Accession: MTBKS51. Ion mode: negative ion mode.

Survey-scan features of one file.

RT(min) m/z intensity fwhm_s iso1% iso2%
17.96 264.871 3.3e1 4 - -
17.96 786.582 3.1e1 5 - -
17.96 772.575 3.0e1 5 - -
17.96 303.811 2.7e1 3 - -
17.96 856.515 2.6e1 7 - -
17.96 584.707 2.4e1 4 - -
17.96 100.956 1.9e1 13 - -
17.96 857.498 1.5e1 3 - -
17.97 720.616 3.0e1 7 - -
17.97 688.637 2.4e1 6 - -
17.97 278.856 1.9e1 8 - -
17.98 525.723 7.4e1 5 - -
17.98 703.643 4.7e1 4 - -
17.98 492.727 4.3e1 8 - -
17.98 847.544 3.2e1 5 - -
17.98 305.863 3.0e1 3 - -
17.98 527.712 3.0e1 5 - -
17.98 493.734 2.9e1 4 - -
17.98 260.866 2.6e1 5 - -
17.98 958.440 1.1e1 4 - -
17.99 671.642 6.6e1 12 - -
17.99 703.631 4.0e1 4 - -
17.99 743.589 2.7e1 4 - -
17.99 117.937 2.2e1 7 - -
17.99 470.791 2.2e1 4 - -
17.99 331.810 2.1e1 8 - -
17.99 782.539 1.6e1 3 - -
17.99 157.937 1.4e1 3 - -
18.00 685.645 3.7e1 4 - -
18.00 129.883 3.5e1 7 - -
18.00 775.572 3.1e1 5 - -
18.00 677.640 2.5e1 3 - -
18.00 948.474 2.0e1 3 - -
18.00 803.555 1.6e1 6 - -
18.00 737.573 1.3e1 3 - -
18.00 788.574 5.5e1 9 - -
18.00 571.712 3.5e1 6 - -
18.00 697.579 3.1e1 4 - -
18.00 831.562 2.8e1 3 - -
18.00 130.892 2.7e1 10 - -
